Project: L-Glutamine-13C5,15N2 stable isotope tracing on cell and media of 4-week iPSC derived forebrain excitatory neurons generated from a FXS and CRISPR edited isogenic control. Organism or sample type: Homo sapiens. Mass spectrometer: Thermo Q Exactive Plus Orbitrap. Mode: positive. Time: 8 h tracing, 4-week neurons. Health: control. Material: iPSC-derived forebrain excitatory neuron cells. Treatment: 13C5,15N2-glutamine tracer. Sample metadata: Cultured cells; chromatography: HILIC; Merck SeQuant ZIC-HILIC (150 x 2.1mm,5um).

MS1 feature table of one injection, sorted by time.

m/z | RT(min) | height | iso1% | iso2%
164.093 | 8.90 | 4.1e4 | - | -
112.040 | 8.90 | 3.8e4 | - | -
140.038 | 8.90 | 3.6e4 | - | -
216.049 | 8.90 | 3.6e4 | - | -
111.057 | 8.90 | 3.5e4 | - | -
78.956 | 8.92 | 4.9e4 | - | -
708.511 | 8.92 | 4.6e4 | - | -
436.342 | 8.92 | 4.1e4 | - | -
266.080 | 8.92 | 3.8e4 | - | -
220.033 | 8.92 | 3.5e4 | - | -
135.117 | 8.92 | 3.3e4 | - | -
313.176 | 8.92 | 3.3e4 | - | -
106.053 | 8.95 | 1.0e5 | - | -
81.070 | 8.95 | 3.7e4 | - | -
228.171 | 8.95 | 3.5e4 | - | -
283.130 | 8.97 | 1.8e5 | - | -
289.144 | 8.97 | 7.3e4 | - | -
136.950 | 8.97 | 5.3e4 | - | -
188.129 | 8.97 | 4.7e4 | - | -
217.083 | 8.97 | 4.3e4 | - | -
151.035 | 8.97 | 3.8e4 | - | -
147.055 | 8.97 | 3.7e4 | - | -
118.069 | 8.97 | 3.4e4 | - | -
204.087 | 8.97 | 3.4e4 | - | -
237.164 | 8.97 | 3.3e4 | - | -
139.018 | 9.00 | 6.5e5 | - | -
277.151 | 9.00 | 5.6e5 | 16 | -
387.087 | 9.00 | 9.0e4 | - | -
267.045 | 9.00 | 7.4e4 | - | -
305.112 | 9.00 | 6.2e4 | - | -
475.098 | 9.00 | 5.9e4 | - | -
212.043 | 9.00 | 5.6e4 | - | -
251.989 | 9.00 | 5.0e4 | - | -
74.099 | 9.00 | 4.1e4 | - | -
100.113 | 9.02 | 7.4e5 | - | -
172.072 | 9.02 | 3.1e5 | - | -
298.053 | 9.02 | 1.0e5 | - | -
280.049 | 9.02 | 4.8e4 | - | -
203.956 | 9.02 | 4.4e4 | - | -
240.033 | 9.02 | 4.4e4 | - | -
